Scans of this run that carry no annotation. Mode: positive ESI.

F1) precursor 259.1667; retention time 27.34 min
55.938	14
72.939	13
100.933	12
127.865	15
139.863	27
171.854	100
189.865	34
199.860	32
217.866	13
217.993	30

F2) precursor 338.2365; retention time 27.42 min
56.968	19
101.062	77
171.137	100
293.110	87
320.233	46

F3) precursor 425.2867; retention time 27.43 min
425.188	10
425.215	11
425.234	5
425.289	100

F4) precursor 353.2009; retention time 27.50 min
69.044	4
144.980	6
207.040	31
223.063	28
335.187	100
353.204	40

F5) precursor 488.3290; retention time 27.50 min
365.150	4
446.281	11
488.330	100

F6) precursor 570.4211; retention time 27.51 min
57.036	27
59.052	8
99.083	18
157.122	43
215.161	20
273.211	21
331.246	12
553.388	11
553.402	4
570.415	100

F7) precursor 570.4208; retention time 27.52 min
57.036	12
99.085	4
157.122	40
205.132	3
215.161	17
273.210	5
389.294	4
553.381	13
553.403	28
570.420	100

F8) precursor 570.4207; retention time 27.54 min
57.035	86
57.043	18
99.076	30
157.118	59
157.128	15
215.165	64
223.159	9
331.248	100

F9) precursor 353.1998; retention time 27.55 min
56.966	8
98.975	5
241.080	16
335.180	5
335.191	14
353.202	100

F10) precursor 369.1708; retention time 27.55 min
151.012	7
169.024	12
238.995	14
239.035	29
240.842	14
241.050	14
349.137	22
351.148	11
351.166	45
369.167	100

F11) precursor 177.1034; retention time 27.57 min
55.939	22
56.966	16
71.929	31
72.940	100
82.978	24
84.961	17
94.902	22
117.936	34
128.952	39
149.026	16

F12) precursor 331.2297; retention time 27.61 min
98.984	100
139.056	14
141.959	10
175.001	11
195.047	14
295.203	10
313.019	18
313.041	22
313.194	11
313.223	18

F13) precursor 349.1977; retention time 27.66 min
91.056	31
124.951	3
272.987	9
349.201	100

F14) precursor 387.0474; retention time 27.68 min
59.052	25
98.983	100
174.991	23
188.103	23
200.097	27
256.170	86
327.007	17
327.080	54
341.176	43
351.197	16

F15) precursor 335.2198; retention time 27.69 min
149.022	4
193.969	12
207.036	8
214.915	3
335.218	100

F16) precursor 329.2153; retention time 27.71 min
80.975	13
98.985	100
158.986	5
174.993	10
181.101	9
277.216	5
293.189	17
293.203	14
311.213	20
329.216	7

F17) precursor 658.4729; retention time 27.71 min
57.036	2
157.117	18
658.469	100

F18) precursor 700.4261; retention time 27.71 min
105.068	13
121.065	14
133.084	59
177.113	11
223.091	18
223.113	25
371.104	8
683.386	100
683.408	32

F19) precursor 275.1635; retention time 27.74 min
56.967	4
70.067	13
88.075	38
107.084	16
127.865	11
172.931	13
185.963	49
192.935	14
202.050	100

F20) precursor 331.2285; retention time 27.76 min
80.975	24
95.089	21
98.983	100
100.986	14
139.058	24
195.048	27
271.250	18
295.207	19
313.032	76
313.225	51

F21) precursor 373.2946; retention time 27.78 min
73.049	23
224.930	10
250.995	8
252.967	60
266.997	16
267.019	18
267.999	19
268.999	100
283.044	26
357.069	57

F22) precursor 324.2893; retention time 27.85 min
91.054	3
149.024	56
165.067	18
201.045	85
279.091	83
306.269	100

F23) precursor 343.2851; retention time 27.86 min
70.074	37
101.024	100
113.099	35
119.038	36
166.078	57
210.934	32
231.011	34
240.220	51
302.143	77
307.147	58

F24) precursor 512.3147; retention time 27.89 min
149.024	5
188.109	19
200.107	15
256.171	100
284.150	15
284.168	38
397.235	9
512.316	17

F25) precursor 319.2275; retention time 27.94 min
74.098	56
105.070	50
143.862	78
197.133	91
201.011	69
219.009	96
236.824	100
236.847	100
261.179	52
301.209	56

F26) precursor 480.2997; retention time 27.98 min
157.081	1
207.034	2
259.113	14
260.117	14
261.141	1
281.054	4
305.789	2
340.200	2
478.759	1
480.304	100

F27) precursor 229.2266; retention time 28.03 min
56.969	29
67.054	22
74.937	14
84.965	15
110.107	17
130.157	100
134.091	19
134.098	38
136.991	35
212.064	16

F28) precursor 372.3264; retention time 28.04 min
73.048	25
249.988	15
250.969	17
251.966	43
267.001	53
267.998	100
268.262	15
269.265	63
282.051	23
356.069	57

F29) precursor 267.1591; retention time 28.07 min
56.966	4
77.040	46
89.062	5
98.984	5
105.033	90
134.101	6
149.060	100
156.888	29
184.884	29
184.906	4

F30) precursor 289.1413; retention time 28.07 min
127.890	14
128.898	7
132.888	18
173.967	7
201.889	45
206.883	8
229.976	8
247.882	9
271.155	9
289.138	100

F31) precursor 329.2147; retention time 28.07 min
80.973	12
98.985	100
172.856	6
174.988	12
176.989	10

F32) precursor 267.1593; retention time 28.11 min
56.965	6
77.039	42
105.034	83
132.901	5
149.058	100
152.958	5
156.888	38
162.904	7
166.953	5
184.884	60

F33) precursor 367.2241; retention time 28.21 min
95.047	9
149.028	4
152.069	12
166.087	8
203.850	5
208.133	100
321.209	17
321.229	6

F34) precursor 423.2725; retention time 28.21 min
261.877	4
423.269	100

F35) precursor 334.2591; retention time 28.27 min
65.044	6
67.057	13
84.954	5
84.961	6
91.051	5
109.100	11
156.894	9
199.133	100
246.857	5

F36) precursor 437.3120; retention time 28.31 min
207.106	6
224.141	42
303.112	7
308.195	92
374.241	21
374.260	29
392.257	100

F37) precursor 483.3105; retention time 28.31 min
181.094	4
183.117	17
243.133	20
267.175	31
341.203	53
421.273	30
483.312	100

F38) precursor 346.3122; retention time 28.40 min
98.983	5
114.074	12
258.285	3
284.301	12
302.304	6
302.321	3
310.267	3
310.292	50
328.309	11
346.311	100

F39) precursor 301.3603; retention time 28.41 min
77.037	10
84.963	21
127.008	100
172.871	60
240.240	27
245.082	36

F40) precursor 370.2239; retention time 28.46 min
57.074	11
97.062	5
193.155	100
264.827	57
325.215	9

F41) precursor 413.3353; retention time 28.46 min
97.072	17
115.084	90
178.123	23
301.135	100
301.150	30
395.328	34
413.329	55

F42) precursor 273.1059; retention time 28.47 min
81.071	49
84.963	22
149.088	15
155.859	8
172.857	16
255.247	19
273.103	100

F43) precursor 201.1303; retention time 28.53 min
55.936	24
56.945	100
67.935	12
97.968	92
98.972	20
100.933	30
100.966	35
128.950	11
141.956	23
159.087	19

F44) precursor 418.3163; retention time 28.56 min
83.047	3
165.128	15
171.105	9
179.146	9
277.209	18
277.224	8
295.226	100
313.231	21
313.251	10

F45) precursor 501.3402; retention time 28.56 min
57.074	25
75.046	24
133.064	50
149.079	86
151.076	96
189.129	95
207.139	99
221.136	49
279.194	100
445.274	50

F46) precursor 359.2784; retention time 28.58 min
79.053	8
81.067	17
97.104	5
153.065	34
169.128	12
279.223	16
279.241	100

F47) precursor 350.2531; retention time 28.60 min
59.034	21
61.015	6
84.961	6
87.065	51
115.058	22
115.095	38
143.088	21
171.119	100
218.158	17
350.251	43

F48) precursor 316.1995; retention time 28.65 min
57.072	31
75.047	24
95.090	100
128.994	31
140.915	97
143.083	33
170.924	36
175.143	72
200.117	39
272.220	45

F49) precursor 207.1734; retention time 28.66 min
56.968	17
67.055	19
76.929	8
79.056	10
93.067	39
95.083	11
123.082	19
147.908	21
162.964	22
191.002	100

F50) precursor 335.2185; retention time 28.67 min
105.034	12
149.022	93
172.861	10
173.042	5
173.086	15
193.963	16
335.214	100

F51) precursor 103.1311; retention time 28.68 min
56.967	13
58.069	100
59.070	20
60.989	13
62.981	14
62.989	14
71.958	14
72.079	14
74.099	29
103.132	12

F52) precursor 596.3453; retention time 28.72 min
123.010	6
149.095	5
163.111	13
191.176	7
201.168	7
219.161	11
365.266	100

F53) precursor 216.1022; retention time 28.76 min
70.068	15
71.051	19
81.034	7
82.066	6
92.903	8
126.092	40
133.931	9
154.086	6
174.859	7
198.112	100

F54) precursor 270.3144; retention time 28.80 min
57.072	4
84.959	18
158.178	11
158.192	12
270.318	100

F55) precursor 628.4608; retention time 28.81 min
57.038	54
99.080	27
157.122	100
215.163	13
215.176	6
273.202	29
339.251	16
611.431	82

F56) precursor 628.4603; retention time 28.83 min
57.036	12
99.083	10
101.095	4
147.100	4
157.120	39
215.167	9
611.415	6
611.446	4
611.462	15
628.462	100

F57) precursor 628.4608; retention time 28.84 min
57.038	41
99.079	33
115.066	19
157.124	100
175.127	8
215.163	35
611.429	44

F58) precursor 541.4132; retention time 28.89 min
57.039	41
59.051	45
157.108	19
157.121	58
157.128	19
158.124	39
215.164	30
524.369	35
524.391	100
541.416	72

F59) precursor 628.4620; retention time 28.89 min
57.036	6
59.049	4
99.076	13
157.125	100
175.132	17
215.164	14
273.207	16
611.402	16

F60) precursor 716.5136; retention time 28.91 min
57.036	5
157.121	7
215.157	10
331.247	1
716.512	100

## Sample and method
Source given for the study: vinegar
MS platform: Agilent 5977B,  TripleTOF5600
This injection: material: commercial vinegar
Title: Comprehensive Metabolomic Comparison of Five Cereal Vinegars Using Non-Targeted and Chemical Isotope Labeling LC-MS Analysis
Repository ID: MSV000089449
